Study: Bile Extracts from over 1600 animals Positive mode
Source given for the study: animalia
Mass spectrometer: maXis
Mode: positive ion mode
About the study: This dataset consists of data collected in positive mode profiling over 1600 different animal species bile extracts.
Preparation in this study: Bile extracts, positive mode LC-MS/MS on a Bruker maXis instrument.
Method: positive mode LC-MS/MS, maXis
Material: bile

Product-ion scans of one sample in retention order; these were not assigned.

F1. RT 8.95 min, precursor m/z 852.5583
146.9802 → 38
184.0731 → 53
421.2283 → 16
647.5125 → 17
666.4879 → 30
669.4844 → 100
670.4817 → 51
671.4901 → 16
725.5549 → 29
793.4807 → 54
794.4767 → 17
849.6112 → 21
850.5909 → 17
852.5529 → 43

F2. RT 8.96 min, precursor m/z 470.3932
98.0709 → 100
315.1951 → 86
319.0348 → 91
468.4538 → 100

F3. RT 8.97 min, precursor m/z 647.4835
211.0547 → 15
303.1537 → 11
313.2675 → 9
335.2108 → 12
407.2787 → 15
421.2310 → 8
507.3707 → 10
519.3618 → 8
559.3935 → 100
560.3964 → 40
561.3960 → 11
573.4200 → 9
629.4573 → 12
647.4868 → 25

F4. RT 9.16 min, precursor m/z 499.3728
191.1030 → 3
271.1636 → 11
273.1777 → 100
274.1820 → 22
314.2044 → 2

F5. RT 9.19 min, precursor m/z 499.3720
191.0978 → 4
271.1575 → 13
273.1779 → 100
274.1356 → 2
274.1827 → 17
470.4070 → 2

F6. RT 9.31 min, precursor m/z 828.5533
146.9790 → 68
184.0709 → 79
623.4974 → 14
624.5114 → 12
645.4859 → 100
646.4886 → 42
647.4937 → 11
769.4727 → 43
770.4384 → 14
770.4860 → 17
809.5883 → 20
810.5928 → 11
826.5803 → 11
828.5567 → 66

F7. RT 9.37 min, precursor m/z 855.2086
184.0740 → 2
223.0564 → 2
285.0115 → 2
299.0594 → 4
300.0643 → 3
355.0690 → 5
356.0723 → 4
357.0641 → 6
359.0274 → 3
360.0320 → 3
767.5033 → 3
852.5955 → 3
853.5898 → 4
855.2067 → 100

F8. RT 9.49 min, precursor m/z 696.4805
134.9999 → 2
146.9756 → 3
226.9515 → 3
299.1741 → 4
321.1362 → 5
415.2303 → 3
421.2340 → 25
422.2229 → 3
560.3610 → 4
560.5001 → 100
561.5092 → 45
562.5133 → 12
631.1818 → 3
694.5698 → 3

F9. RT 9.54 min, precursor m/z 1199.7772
219.1790 → 1
220.1758 → 1
563.2196 → 3
564.2326 → 2
620.2736 → 2
675.3310 → 1
676.3631 → 1
677.3663 → 1
743.4659 → 1
802.5388 → 1
1197.7206 → 3
1197.7864 → 5
1199.7745 → 100

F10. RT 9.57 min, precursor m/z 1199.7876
216.9262 → 5
226.9550 → 8
421.1590 → 6
421.1866 → 7
752.5281 → 12
778.5328 → 6
779.5047 → 5
802.5412 → 13
803.5963 → 5
810.4407 → 5
810.5957 → 17
830.5472 → 6
1197.7379 → 13
1199.7858 → 100

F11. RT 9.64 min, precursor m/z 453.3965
105.0679 → 7
110.0956 → 7
125.1031 → 15
133.1001 → 10
146.0548 → 7
346.3395 → 11
348.3660 → 8
388.3757 → 11
400.3877 → 26
401.3955 → 9
417.3258 → 17
417.4142 → 83
418.4243 → 47
453.3957 → 100

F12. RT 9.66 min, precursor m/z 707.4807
184.0707 → 71
185.0491 → 3
226.9522 → 3
321.1519 → 3
325.2106 → 3
421.2337 → 17
422.2376 → 3
574.5191 → 10
639.2830 → 4
639.4940 → 100
640.5014 → 31
641.4216 → 3
641.4821 → 8
705.5328 → 3

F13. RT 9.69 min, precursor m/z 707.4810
184.0723 → 38
185.0621 → 4
185.0818 → 5
337.2718 → 6
359.2585 → 7
421.2195 → 9
574.5244 → 12
639.3270 → 4
639.4938 → 100
640.3770 → 9
640.4909 → 42
641.4993 → 12
705.5882 → 3
705.6582 → 3

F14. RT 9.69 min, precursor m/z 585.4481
176.0679 → 3
221.0468 → 4
226.9464 → 7
257.1473 → 3
321.1329 → 7
327.2453 → 4
421.1726 → 3
421.2344 → 27
422.2518 → 6
511.3806 → 3
529.3816 → 15
530.3839 → 4
583.4869 → 4
585.4478 → 100

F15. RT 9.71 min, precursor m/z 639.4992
283.2624 → 94
284.2606 → 23
285.2683 → 8
301.2079 → 5
303.2308 → 5
311.2898 → 68
312.2973 → 10
337.2752 → 11
359.2363 → 6
421.2374 → 8
574.5046 → 13
637.4875 → 6
637.5185 → 7
639.5023 → 100

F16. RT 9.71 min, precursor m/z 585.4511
188.1628 → 5
189.1656 → 6
207.1674 → 6
219.0656 → 8
282.2804 → 8
321.1366 → 7
421.2060 → 16
421.2308 → 14
511.3809 → 8
529.3920 → 6
530.3994 → 5
583.3637 → 7
583.4747 → 6
585.4549 → 100

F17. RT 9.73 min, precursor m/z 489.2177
141.0891 → 7
146.9770 → 23
158.9631 → 9
203.0457 → 26
216.9250 → 15
221.0578 → 22
222.0486 → 5
226.9400 → 9
307.1919 → 5
321.1363 → 43
421.2353 → 100
422.1729 → 6
422.2300 → 21
487.3569 → 8

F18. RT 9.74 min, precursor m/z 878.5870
146.9804 → 69
226.9504 → 15
421.2376 → 16
569.4476 → 15
627.5350 → 29
628.5330 → 25
751.5165 → 46
752.5204 → 21
791.4980 → 14
791.5529 → 22
792.5423 → 15
810.6033 → 100
811.5554 → 23
811.6132 → 34

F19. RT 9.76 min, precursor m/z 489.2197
146.9807 → 21
158.9599 → 13
203.0430 → 8
221.0306 → 5
221.0548 → 34
226.9491 → 11
277.1197 → 6
321.1396 → 34
322.1376 → 8
421.1650 → 10
421.2287 → 100
422.2353 → 12
423.2241 → 5
487.2466 → 7

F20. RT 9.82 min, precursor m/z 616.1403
167.0559 → 15
239.0964 → 13
240.0907 → 10
241.0885 → 15
286.0084 → 12
287.0046 → 13
300.0604 → 8
301.0585 → 16
356.0688 → 15
357.0654 → 37
358.0660 → 19
359.0602 → 12
421.9935 → 8
616.1375 → 100

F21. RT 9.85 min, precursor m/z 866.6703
146.9801 → 4
158.9639 → 4
226.9502 → 5
421.2382 → 3
619.4734 → 5
751.5212 → 3
802.5067 → 4
802.5422 → 4
803.5590 → 2
810.5987 → 5
811.6211 → 3
864.6269 → 2
864.6866 → 2
866.6695 → 100

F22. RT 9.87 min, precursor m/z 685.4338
685.4341 → 100

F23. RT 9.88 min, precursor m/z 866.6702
146.9810 → 6
199.1323 → 4
201.1185 → 3
202.1790 → 9
226.9472 → 3
605.5207 → 3
685.4589 → 3
743.4264 → 3
802.5001 → 3
802.5375 → 3
810.5990 → 4
863.6173 → 3
864.5968 → 2
866.6713 → 100

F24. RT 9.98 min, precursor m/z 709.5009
325.2111 → 3
421.2260 → 5
495.2500 → 2
495.2817 → 2
496.2632 → 3
551.3250 → 4
607.3905 → 3
641.3656 → 4
641.5110 → 100
642.4125 → 4
642.5165 → 44
643.5217 → 13

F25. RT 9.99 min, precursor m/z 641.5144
283.2126 → 6
283.2634 → 48
284.2693 → 20
288.2345 → 5
302.1535 → 5
311.2580 → 14
311.2934 → 75
312.2678 → 9
312.3004 → 18
638.6151 → 17
639.3953 → 6
639.6044 → 10
641.5101 → 100

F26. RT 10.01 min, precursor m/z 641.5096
245.1768 → 6
246.1252 → 6
283.2574 → 54
284.2539 → 18
311.2312 → 9
311.2938 → 61
312.2943 → 17
314.2120 → 6
314.2718 → 5
421.2331 → 7
638.6092 → 16
639.4658 → 10
639.6146 → 10
641.5099 → 100

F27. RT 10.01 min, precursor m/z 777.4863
146.9798 → 67
184.0712 → 74
377.2050 → 16
421.2289 → 36
465.2442 → 12
573.4797 → 17
574.4943 → 12
595.4780 → 32
596.4758 → 25
641.5074 → 100
642.5180 → 51
643.5135 → 14
719.4615 → 18
720.4708 → 13

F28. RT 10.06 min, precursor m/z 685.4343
146.9807 → 1
303.2178 → 1
313.2666 → 2
313.2932 → 1
321.1255 → 1
335.2500 → 1
359.1985 → 1
421.2383 → 4
422.2186 → 1
614.5568 → 4
615.4957 → 27
616.5026 → 14
617.5006 → 3
685.4344 → 100

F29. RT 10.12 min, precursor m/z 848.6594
146.9790 → 25
158.9630 → 15
226.9509 → 17
567.3571 → 7
573.4943 → 10
595.4640 → 12
596.4848 → 7
719.4598 → 12
720.4628 → 9
778.5318 → 28
779.5372 → 20
780.5295 → 10
781.5634 → 10
848.6605 → 100

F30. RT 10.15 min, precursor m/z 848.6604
146.9813 → 26
158.9603 → 16
226.9483 → 14
421.2310 → 12
573.4904 → 10
595.4502 → 17
596.4781 → 12
719.4678 → 24
721.4688 → 7
778.5397 → 27
779.5385 → 12
780.5462 → 12
783.5552 → 8
848.6621 → 100

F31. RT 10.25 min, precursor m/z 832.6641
146.9816 → 7
184.0705 → 4
226.9565 → 3
553.3645 → 2
645.4904 → 3
646.4828 → 3
670.6089 → 2
719.4672 → 2
769.4852 → 2
829.5120 → 2
829.5714 → 5
830.5591 → 2
830.5973 → 3
832.6602 → 100

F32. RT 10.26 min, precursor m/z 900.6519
146.9805 → 7
216.9209 → 6
226.9474 → 7
421.2170 → 6
829.5544 → 7
832.4346 → 4
832.6605 → 100
833.4476 → 4
833.6649 → 50
834.6400 → 16
834.6801 → 17
835.6274 → 5
854.6489 → 4
900.6504 → 5

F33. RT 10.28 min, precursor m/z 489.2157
146.9801 → 29
164.9916 → 8
203.0483 → 15
221.0527 → 23
240.1685 → 6
321.1432 → 48
322.1447 → 8
421.2273 → 100
422.1931 → 12
422.2398 → 27
423.2404 → 15
428.3606 → 9
446.3508 → 15
487.3531 → 11

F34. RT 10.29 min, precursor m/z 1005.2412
158.9590 → 11
226.9493 → 21
301.0636 → 9
355.0581 → 9
359.0301 → 10
374.0911 → 7
421.2235 → 14
432.0754 → 7
802.5482 → 6
1002.6954 → 11
1003.0733 → 7
1003.2523 → 100
1003.7270 → 11
1005.2384 → 75

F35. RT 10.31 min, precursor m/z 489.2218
146.9784 → 22
149.0093 → 6
203.0425 → 8
221.0194 → 5
221.0537 → 24
222.0584 → 6
287.1561 → 5
287.1933 → 5
321.1405 → 59
322.1472 → 18
421.1593 → 15
421.2325 → 100
422.2341 → 26
487.3022 → 5

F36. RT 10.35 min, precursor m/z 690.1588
167.0531 → 11
225.0397 → 13
239.0965 → 11
240.0957 → 9
241.0921 → 15
356.0694 → 10
357.0670 → 11
359.0228 → 13
360.0297 → 20
361.0239 → 23
362.0268 → 12
421.2312 → 12
618.5153 → 20
690.1573 → 100

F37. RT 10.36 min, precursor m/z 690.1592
167.0517 → 10
225.0442 → 12
239.0943 → 13
241.0896 → 12
301.0592 → 10
359.0283 → 13
360.0347 → 12
361.0250 → 25
362.0284 → 11
363.0258 → 10
431.0711 → 10
431.0883 → 10
618.5089 → 21
690.1580 → 100

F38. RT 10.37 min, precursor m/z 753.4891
146.9814 → 18
148.9823 → 4
184.0686 → 76
421.2062 → 4
547.4782 → 6
548.4628 → 4
569.4491 → 15
570.4583 → 5
617.3682 → 7
617.5110 → 100
618.5140 → 34
619.5146 → 7
693.4338 → 9
753.4908 → 5

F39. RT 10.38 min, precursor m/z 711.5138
327.1931 → 2
327.2224 → 7
421.2174 → 5
643.3187 → 3
643.5221 → 100
644.4430 → 7
644.5306 → 43
645.5403 → 12
646.5463 → 2
711.5158 → 2

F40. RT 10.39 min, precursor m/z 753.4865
135.0003 → 7
146.9785 → 23
184.0703 → 100
185.0640 → 8
421.2205 → 10
547.4793 → 7
569.4406 → 16
570.4359 → 6
617.3425 → 6
617.3986 → 8
617.5106 → 94
618.5056 → 42
619.5123 → 5
693.4373 → 7

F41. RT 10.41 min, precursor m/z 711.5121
327.2203 → 7
421.1956 → 5
421.2271 → 5
643.5264 → 100
644.4087 → 3
644.5289 → 38
645.5262 → 11
646.5316 → 2

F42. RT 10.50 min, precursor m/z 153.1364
96.0826 → 4
98.0703 → 3
111.0739 → 2
111.0957 → 3
125.1052 → 12
137.0824 → 4
153.1359 → 100

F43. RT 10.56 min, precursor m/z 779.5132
146.9799 → 90
184.0717 → 92
205.0787 → 18
421.2299 → 30
422.2320 → 11
573.4781 → 21
574.4921 → 12
595.4651 → 51
596.4619 → 16
643.5271 → 100
644.5360 → 42
645.5103 → 12
719.4615 → 29
720.4653 → 14

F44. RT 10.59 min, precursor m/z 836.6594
146.9810 → 10
184.0707 → 7
226.9594 → 9
421.2235 → 10
437.1945 → 6
700.5549 → 6
704.6232 → 16
705.6007 → 7
769.5522 → 7
779.4942 → 7
834.5300 → 6
834.6211 → 7
834.6710 → 10
836.6653 → 100

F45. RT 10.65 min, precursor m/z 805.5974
146.9787 → 32
184.0723 → 100
205.0842 → 39
313.2744 → 14
523.3379 → 22
525.3388 → 16
619.4621 → 17
620.4719 → 15
668.5884 → 40
669.5858 → 24
670.5521 → 11
670.6173 → 13
802.5267 → 10
805.6012 → 75

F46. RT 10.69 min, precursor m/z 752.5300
146.9800 → 35
184.0735 → 64
547.4820 → 8
569.4241 → 16
570.4505 → 9
616.5636 → 100
617.4990 → 11
617.5672 → 42
693.4405 → 12
709.3787 → 32
710.3895 → 17
711.3559 → 14
711.3827 → 14
712.3812 → 10

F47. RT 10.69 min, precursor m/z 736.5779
226.9514 → 2
321.1439 → 2
421.2251 → 7
668.3900 → 2
668.4562 → 5
668.5950 → 100
669.4545 → 3
669.5972 → 51
670.5958 → 14
671.6069 → 2
733.5339 → 2

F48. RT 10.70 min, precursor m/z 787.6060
146.9766 → 3
184.0716 → 100
185.0753 → 11
211.0951 → 8
421.2349 → 5
422.2213 → 4
505.3434 → 3
531.3748 → 4
599.4559 → 3
599.5101 → 3
784.5892 → 3
785.5792 → 3
785.6175 → 4
787.6077 → 41

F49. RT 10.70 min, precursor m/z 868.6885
146.9785 → 4
158.9610 → 14
226.9465 → 8
502.3093 → 3
619.4099 → 3
619.4902 → 5
668.4860 → 3
668.5791 → 8
802.4695 → 5
802.5337 → 6
803.5370 → 5
810.6064 → 4
866.6412 → 4
868.6878 → 100

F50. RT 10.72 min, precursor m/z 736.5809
321.1438 → 2
421.2278 → 6
422.2369 → 4
668.3553 → 2
668.4111 → 3
668.5931 → 100
669.4193 → 2
669.5925 → 55
670.4195 → 2
670.5011 → 4
670.6008 → 14

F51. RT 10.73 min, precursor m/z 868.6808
146.9811 → 5
158.9592 → 8
226.9520 → 9
421.2363 → 3
619.4450 → 5
668.5868 → 4
743.4822 → 5
801.5963 → 3
802.4716 → 3
802.5399 → 5
803.5394 → 3
810.5890 → 3
865.6593 → 3
868.6862 → 100

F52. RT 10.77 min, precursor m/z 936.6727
158.9617 → 8
226.9488 → 23
668.5885 → 8
802.6146 → 7
803.5535 → 9
810.5790 → 7
868.5033 → 8
868.6840 → 100
869.5319 → 7
869.6872 → 61
870.6755 → 12
870.7248 → 13
933.7098 → 10
934.7010 → 7

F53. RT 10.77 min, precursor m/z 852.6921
146.9858 → 6
184.0733 → 9
226.9504 → 6
251.0941 → 4
421.2286 → 6
551.4851 → 4
596.3846 → 4
671.4960 → 4
783.5861 → 8
784.5303 → 6
849.6492 → 5
850.5909 → 7
850.6368 → 9
852.6824 → 100

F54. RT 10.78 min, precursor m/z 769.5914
184.0703 → 6
195.0977 → 15
205.0831 → 6
226.9467 → 18
399.2180 → 6
487.3412 → 7
489.3475 → 7
489.3714 → 9
491.3674 → 7
513.3562 → 20
597.4711 → 8
767.3630 → 6
767.5514 → 9
769.5929 → 100

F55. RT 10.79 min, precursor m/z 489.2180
137.0829 → 4
146.9821 → 36
148.9764 → 5
164.9861 → 9
203.0388 → 14
221.0541 → 26
321.1408 → 49
322.1508 → 11
421.1652 → 9
421.2285 → 100
422.1765 → 5
422.2240 → 10
423.2302 → 6
487.3671 → 4

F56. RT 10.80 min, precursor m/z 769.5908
109.0978 → 7
184.0719 → 10
195.0970 → 15
226.9503 → 15
421.2308 → 13
489.3340 → 11
513.3593 → 18
575.4821 → 10
576.5193 → 6
598.4738 → 9
632.5458 → 7
767.5186 → 8
767.5674 → 13
769.5891 → 100

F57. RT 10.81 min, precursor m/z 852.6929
175.0384 → 4
216.9266 → 4
226.9415 → 4
421.2086 → 4
649.6415 → 4
717.5590 → 4
781.4526 → 4
783.5728 → 8
784.5006 → 5
784.5647 → 6
786.0705 → 3
849.5764 → 5
850.6736 → 15
852.6956 → 100

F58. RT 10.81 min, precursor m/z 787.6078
184.0715 → 100
185.0705 → 6
211.0936 → 8
421.2380 → 3
505.3499 → 5
531.3130 → 2
531.3671 → 8
577.5240 → 3
717.5485 → 2
784.5582 → 2
785.4966 → 2
785.5498 → 4
785.5856 → 4
787.6052 → 32

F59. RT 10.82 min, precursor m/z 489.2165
146.9398 → 6
146.9788 → 38
164.9890 → 9
203.0401 → 5
203.1406 → 4
221.0535 → 29
321.1429 → 64
322.1469 → 6
377.2096 → 5
421.1502 → 6
421.2284 → 100
422.2375 → 22
423.2517 → 9
487.3373 → 7

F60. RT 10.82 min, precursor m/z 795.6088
146.9808 → 6
184.0688 → 5
195.1001 → 23
421.2036 → 7
421.2338 → 6
491.3808 → 4
513.3514 → 13
515.3675 → 14
542.4858 → 6
601.5200 → 6
623.5000 → 4
726.5737 → 4
793.5898 → 6
795.6081 → 100

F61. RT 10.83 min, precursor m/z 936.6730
146.9769 → 9
226.9505 → 10
421.2360 → 7
743.4695 → 6
802.5319 → 6
868.4911 → 7
868.6840 → 100
869.5824 → 5
869.6877 → 66
870.6376 → 12
870.6907 → 17
890.6861 → 6
933.6945 → 9
934.6989 → 9

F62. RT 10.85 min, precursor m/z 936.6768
226.9502 → 9
421.2332 → 5
619.4571 → 5
743.4624 → 8
802.5289 → 8
803.5556 → 6
868.6862 → 100
869.5306 → 5
869.6898 → 69
870.5988 → 6
870.6867 → 19
890.6595 → 6
933.7109 → 13
934.7208 → 16

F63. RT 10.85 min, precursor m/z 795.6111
146.9767 → 6
184.0756 → 6
195.0907 → 17
399.3302 → 5
421.2268 → 12
493.3891 → 9
513.3567 → 15
514.3524 → 7
515.3658 → 11
543.4994 → 6
623.5033 → 10
624.4825 → 5
793.5840 → 7
795.6119 → 100

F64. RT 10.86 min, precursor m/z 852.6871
133.1028 → 3
146.9762 → 7
158.9605 → 3
421.2138 → 5
718.6288 → 6
719.6662 → 3
780.5463 → 4
782.5391 → 3
787.6085 → 4
849.6093 → 5
850.4279 → 4
850.4632 → 4
850.6747 → 90
852.6920 → 100

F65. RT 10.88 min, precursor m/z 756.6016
146.9819 → 4
184.0720 → 100
185.0783 → 8
421.2326 → 3
569.4647 → 3
619.5280 → 4
686.6039 → 19
687.5408 → 4
687.6158 → 14
688.6194 → 80
689.6260 → 32
690.5787 → 5
690.6335 → 9
753.5205 → 5

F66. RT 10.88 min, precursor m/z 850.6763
146.9800 → 9
158.9678 → 4
164.9932 → 4
249.1133 → 6
282.2621 → 3
421.2321 → 6
596.4778 → 9
720.4503 → 4
721.4648 → 4
778.5482 → 7
779.5350 → 10
781.6326 → 3
782.5754 → 4
850.6805 → 100

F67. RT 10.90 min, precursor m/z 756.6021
146.9795 → 4
184.0725 → 85
185.0690 → 6
421.2343 → 3
619.5206 → 9
620.5278 → 3
686.5193 → 3
686.6100 → 21
687.6127 → 10
688.6203 → 100
689.4995 → 3
689.6243 → 53
690.6263 → 11
692.5947 → 3

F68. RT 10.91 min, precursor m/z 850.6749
146.9748 → 6
158.9527 → 5
249.1077 → 6
421.2280 → 3
569.3871 → 4
595.4523 → 3
596.4633 → 3
688.6146 → 3
718.6426 → 4
720.4667 → 3
778.5443 → 3
779.5364 → 3
780.5721 → 3
850.6722 → 100

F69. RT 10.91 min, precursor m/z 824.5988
146.9819 → 6
158.9630 → 12
249.1024 → 8
321.1435 → 9
421.2281 → 44
422.1661 → 11
422.2329 → 42
423.2330 → 15
686.6014 → 30
687.6161 → 10
688.6226 → 100
689.6202 → 49
690.6204 → 16
769.4867 → 9

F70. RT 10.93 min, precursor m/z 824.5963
146.9811 → 14
249.1116 → 7
321.1372 → 6
322.1392 → 8
421.2269 → 43
422.2326 → 36
423.1956 → 6
423.2343 → 13
686.6156 → 17
687.6016 → 11
688.6216 → 100
689.5386 → 7
689.6175 → 46
690.6302 → 10

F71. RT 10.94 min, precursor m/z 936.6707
226.9479 → 43
317.2078 → 17
639.4856 → 8
868.5690 → 17
868.6854 → 100
869.6183 → 19
869.6729 → 40
870.6088 → 10
870.6641 → 16
890.6879 → 8
933.6548 → 14
933.7036 → 30
934.5817 → 9
934.6832 → 17

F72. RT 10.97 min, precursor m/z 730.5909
183.9957 → 5
184.0711 → 100
185.0808 → 12
328.1399 → 5
421.1854 → 6
421.2316 → 31
422.2321 → 8
660.5836 → 17
661.5906 → 9
662.5057 → 16
662.6071 → 94
663.6083 → 34
727.4525 → 9
728.4695 → 9

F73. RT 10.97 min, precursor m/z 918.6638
158.9614 → 22
226.9509 → 59
294.9402 → 11
595.4525 → 6
850.5529 → 15
850.6744 → 100
851.5623 → 13
851.6766 → 70
852.5920 → 13
852.6752 → 34
853.6253 → 9
853.6689 → 9
916.6404 → 6
916.7414 → 9

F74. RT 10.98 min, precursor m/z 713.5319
146.9807 → 2
312.2621 → 3
314.1938 → 2
327.2308 → 3
421.2282 → 14
644.5460 → 3
645.3798 → 5
645.5428 → 100
645.9722 → 2
646.5496 → 46
647.5167 → 4
647.5577 → 6
710.5840 → 3
711.4373 → 6

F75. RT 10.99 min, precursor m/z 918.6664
146.9726 → 6
158.9602 → 20
226.9506 → 65
294.9496 → 7
421.1877 → 5
778.5308 → 6
779.5360 → 5
850.4501 → 5
850.4995 → 5
850.6697 → 100
851.5656 → 7
851.6678 → 55
852.6805 → 31
853.6722 → 8

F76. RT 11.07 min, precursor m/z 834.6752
146.9777 → 6
158.9573 → 6
184.0697 → 15
203.0583 → 5
226.9283 → 6
226.9520 → 10
255.1183 → 7
437.1819 → 5
697.6032 → 5
701.5302 → 4
701.5869 → 5
767.5805 → 4
831.6111 → 9
834.6740 → 100

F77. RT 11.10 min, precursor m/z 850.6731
146.9824 → 5
158.9657 → 8
226.9533 → 9
249.1091 → 6
421.2199 → 5
569.3839 → 5
719.4514 → 4
721.4792 → 4
778.5085 → 5
779.5312 → 8
780.5368 → 6
781.5862 → 4
783.5948 → 4
850.6724 → 100

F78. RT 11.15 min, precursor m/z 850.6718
146.9782 → 8
158.9624 → 15
226.9483 → 16
595.4782 → 8
645.5488 → 7
646.5496 → 6
719.4639 → 6
720.4683 → 5
778.5305 → 6
779.4440 → 4
779.5414 → 6
781.5716 → 10
783.6074 → 7
850.6750 → 100

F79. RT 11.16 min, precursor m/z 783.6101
146.9778 → 16
184.0708 → 100
205.0792 → 41
499.3373 → 17
501.3534 → 15
525.3533 → 17
575.4998 → 9
577.5236 → 9
645.4498 → 9
645.5432 → 54
646.5499 → 29
781.4799 → 10
781.5984 → 77
783.6055 → 66

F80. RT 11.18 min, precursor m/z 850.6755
146.9763 → 15
158.9630 → 14
226.9520 → 26
596.4871 → 7
646.5421 → 8
719.4624 → 6
721.4513 → 8
778.5308 → 9
779.5256 → 9
780.5516 → 8
781.5980 → 6
782.5273 → 6
783.5768 → 12
850.6738 → 100

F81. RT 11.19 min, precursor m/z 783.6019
146.9794 → 31
181.0836 → 13
184.0710 → 100
205.0809 → 39
499.3407 → 17
500.3388 → 9
501.3527 → 18
525.3500 → 13
597.4779 → 11
645.5299 → 32
646.5317 → 17
647.5579 → 9
781.5930 → 65
783.6086 → 69

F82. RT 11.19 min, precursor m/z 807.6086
146.9794 → 100
184.0733 → 77
205.0814 → 36
525.3479 → 16
526.3278 → 9
603.5060 → 9
605.5314 → 18
606.5640 → 11
627.4872 → 10
627.5325 → 38
628.5219 → 10
751.5280 → 42
752.5280 → 9
807.6096 → 84

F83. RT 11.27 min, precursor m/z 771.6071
158.9604 → 6
184.0662 → 9
195.0972 → 16
196.1025 → 7
226.9505 → 16
321.1318 → 8
377.2079 → 6
421.2276 → 23
489.3264 → 9
489.3597 → 6
515.3737 → 8
516.3716 → 8
599.4998 → 7
771.6098 → 100

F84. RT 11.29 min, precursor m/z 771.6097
109.0948 → 5
195.0944 → 20
226.9485 → 17
321.1395 → 4
377.2036 → 4
421.2271 → 15
467.3770 → 4
489.3218 → 9
490.3703 → 8
515.3679 → 7
516.3676 → 4
577.5081 → 5
600.5249 → 6
771.6108 → 100

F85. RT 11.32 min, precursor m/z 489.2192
120.9836 → 4
146.9785 → 32
149.0202 → 5
178.0951 → 3
221.0540 → 23
321.1347 → 43
322.1434 → 9
347.1804 → 4
421.2290 → 100
422.1726 → 7
422.2288 → 14
422.2466 → 20
423.2397 → 4
487.3537 → 4

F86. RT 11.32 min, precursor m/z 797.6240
146.9773 → 9
195.0970 → 10
421.2244 → 7
515.3284 → 8
515.3674 → 19
516.3776 → 8
603.5480 → 8
604.5082 → 8
604.5391 → 6
605.5518 → 6
625.5175 → 6
732.6387 → 21
733.6736 → 9
797.6122 → 100

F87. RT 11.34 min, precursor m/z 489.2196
146.9802 → 38
158.9559 → 5
176.0630 → 6
203.0430 → 14
217.0102 → 5
221.0506 → 26
321.0828 → 9
321.1416 → 61
322.1319 → 7
322.1535 → 12
323.1466 → 5
421.2266 → 100
422.2338 → 19
423.2404 → 5

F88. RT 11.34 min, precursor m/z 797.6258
146.9797 → 9
184.0725 → 10
195.0957 → 14
421.2263 → 4
493.3839 → 9
515.3635 → 20
516.3756 → 7
603.5332 → 5
604.5369 → 9
625.5178 → 6
732.6403 → 13
733.6408 → 5
795.5928 → 4
797.6273 → 100

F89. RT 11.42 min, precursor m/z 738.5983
421.2029 → 3
421.2353 → 5
670.6102 → 100
671.5217 → 6
671.6163 → 47
672.6219 → 11
673.6085 → 2

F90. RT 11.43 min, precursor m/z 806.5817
146.9811 → 14
184.0724 → 12
421.2369 → 3
605.5538 → 4
621.4849 → 4
622.4873 → 3
627.5283 → 6
670.6118 → 100
671.4868 → 3
671.6117 → 43
672.6096 → 11
751.5157 → 4
804.5576 → 2

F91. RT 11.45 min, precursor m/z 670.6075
311.2912 → 1
670.6078 → 100
